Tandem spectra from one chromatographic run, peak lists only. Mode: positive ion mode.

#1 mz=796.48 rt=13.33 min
167.0707 5
167.1068 2
169.1014 3
171.1171 2
173.0598 9
175.0758 4
177.0911 13
177.1123 9
179.1067 9
181.0862 4
187.1121 2
193.1222 6
195.0812 2
195.1018 14
195.1211 2
197.0971 2
197.1172 14
217.0859 2
219.1014 2
221.1171 3
225.1112 6
239.1277 100
240.1312 16
241.1435 32
277.1818 3
283.1499 4
285.1100 2
367.2119 6
369.1914 3
437.2368 2
481.2639 2
535.3207 2
608.3307 2
732.4179 2
762.4285 7
763.4316 4

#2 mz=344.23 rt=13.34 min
87.0447 1
89.0603 16
98.9847 100
113.0601 2
116.9951 1
133.0861 12
174.9923 38
176.9891 8
177.1121 2
211.1480 1
251.0000 5
252.9970 3

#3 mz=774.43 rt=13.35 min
167.0704 14
169.1012 21
173.0598 34
175.0756 5
177.1123 10
179.1064 3
181.0862 5
195.0812 3
209.1332 5
211.1482 16
213.0909 3
215.0717 6
215.1066 17
217.0863 3
221.1341 5
225.1115 3
225.1308 3
227.1432 16
237.1275 16
239.1273 4
239.1450 4
243.0651 11
253.1236 7
255.1378 42
265.1216 3
271.1322 3
273.1488 26
281.1171 5
283.1324 13
283.1702 7
299.1278 10
301.1432 100
327.1592 14
341.1762 3
343.1532 7
345.1694 85

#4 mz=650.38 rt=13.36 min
90.0636 2
105.0339 13
106.0522 3
107.0861 2
109.0651 3
113.0600 100
114.0633 5
121.1013 3
123.1171 3
131.0706 2
133.0860 33
134.0890 2
145.0648 2
149.0598 2
149.0959 4
151.1117 6
153.0909 4
157.0863 2
167.0705 5
167.1067 2
169.1226 2
173.0597 8
175.0756 8
177.0909 6
177.1123 6
179.1066 11
189.0908 5
195.1018 8
197.1172 19
217.0858 6
219.1008 2
225.1105 2
239.1275 23
240.1314 4
241.1432 20
367.2116 2

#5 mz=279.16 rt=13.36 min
72.9378 2
81.0009 2
87.0446 1
89.9404 1
90.9482 3
105.0340 1
107.9508 1
109.0320 2
113.0601 4
116.9637 2
118.9429 16
125.9613 1
130.9793 1
131.9871 2
134.9740 1
135.9455 1
136.9533 15
148.9901 2
149.0234 67
150.0267 6
151.9767 2
158.9943 3
160.9896 49
161.9920 3
167.0340 1
176.9851 1
177.0052 5
179.0002 100
180.0026 6
197.0107 3
226.8934 2
230.8681 2

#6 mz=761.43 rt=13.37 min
105.0339 32
113.0601 100
114.0634 6
121.1013 3
131.0704 4
133.0860 55
134.0893 3
149.0598 5
151.1118 6
153.0910 7
167.0703 6
169.1010 9
173.0598 22
175.0755 5
177.1122 10
179.1064 4
181.0865 3
197.0962 5
197.1171 4
211.1482 5
215.1067 6
227.1432 6
227.2005 5
237.1282 5
239.1278 7
241.1221 4
241.1438 4
255.1380 8
273.1489 4
283.1322 3
287.1274 3
301.1434 10
317.2114 4
345.1692 12
346.1728 3
759.4159 4

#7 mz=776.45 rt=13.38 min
167.0705 5
169.1012 25
170.1044 4
173.0598 36
174.0630 4
175.0758 3
177.1122 10
181.0862 4
209.1333 5
211.1481 21
215.1068 19
216.1107 3
221.1335 4
227.1430 17
228.1462 4
237.1276 15
239.1272 3
239.1443 4
241.1422 4
243.0644 5
255.1377 41
256.1412 7
273.1484 28
274.1523 4
283.1326 13
283.1707 6
299.1283 4
301.1433 100
302.1464 20
327.1599 13
345.1693 84
345.2024 3
346.1729 20
367.2119 5
435.2382 4
761.4302 6

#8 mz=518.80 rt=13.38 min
113.0601 100
114.0634 5
117.0701 4
133.0860 54
139.0753 4
145.0648 10
149.0450 8
149.0596 3
151.1117 3
153.0911 3
167.0556 13
167.0703 27
173.0599 12
175.0757 10
177.0912 3
177.1123 13
179.1064 7
189.0910 38
190.0946 7
195.1014 4
197.1172 14
217.0863 11
218.0896 4
219.1008 3
239.0954 3
239.1272 13
241.1433 12
281.0502 4
299.0616 46
300.0622 14
301.0591 6
341.1731 3
344.9758 11
345.9769 4
359.0283 4
517.2418 9

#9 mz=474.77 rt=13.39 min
103.0758 2
105.0339 18
106.0523 11
107.0858 2
113.0600 100
114.0634 6
131.0703 2
133.0860 58
134.0896 3
139.0754 2
145.0653 3
149.0596 2
149.0963 2
151.1116 3
153.0911 2
167.0701 25
168.0738 3
169.1007 2
173.0597 9
175.0756 7
177.1121 10
179.1069 4
185.0808 3
189.0910 7
195.1021 2
195.1224 3
197.1169 9
211.1480 2
217.0858 8
218.0896 2
225.0432 2
239.1275 5
239.1491 2
241.1425 4
255.1378 2
473.2143 3

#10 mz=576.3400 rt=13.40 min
131.0703 5
133.0860 100
134.0894 6
135.0803 5
139.0752 4
149.0598 11
149.0960 6
151.1119 4
153.0911 13
161.0960 7
167.0703 22
173.0598 17
175.0758 5
177.0907 6
177.1125 25
179.1069 9
187.1119 18
189.0909 10
195.0804 4
195.1016 5
197.1171 6
215.1073 5
217.0861 4
225.1117 13
231.1000 4
239.1274 32
240.1308 5
241.1434 11
259.1328 5
285.1110 6
325.1419 7
367.2132 4
393.2124 4
437.2354 5
521.2775 6
541.3030 7

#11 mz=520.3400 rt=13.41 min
113.0601 100
114.0634 7
133.0861 56
134.0895 4
139.0755 3
145.0650 5
149.0451 5
149.0596 4
151.1117 4
153.0911 3
165.0729 3
167.0556 10
167.0703 25
169.1014 3
173.0598 8
175.0756 9
177.0911 3
177.1124 13
179.1068 7
185.0965 3
189.0911 20
190.0947 3
195.1020 4
197.1172 15
211.1481 4
225.0433 3
239.1281 9
239.1493 3
241.1432 10
283.1760 3
285.1111 3
299.0617 32
300.0623 10
301.0596 5
344.9759 8
345.9762 3

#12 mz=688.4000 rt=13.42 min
151.1117 10
153.0910 12
167.0704 19
169.1010 39
173.0598 57
177.1124 34
179.1068 9
197.1170 11
199.0751 24
209.1325 23
211.1482 66
212.1517 11
215.1068 14
221.1338 16
223.1480 10
227.1431 22
237.1272 33
238.1303 9
239.1231 17
239.1456 12
241.1437 10
255.1379 91
256.1411 19
265.1212 9
273.1494 21
283.1322 15
283.1696 25
301.1434 74
302.1472 21
327.1588 100
328.1613 20
329.1699 9
345.1694 56
346.1729 18
521.2733 11
673.3765 12

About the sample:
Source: Theonella swinhoei
Acquired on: Q Exactive
Preparation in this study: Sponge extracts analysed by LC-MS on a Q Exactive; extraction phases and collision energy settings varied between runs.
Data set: Theonella swinhoei (white chemotype)
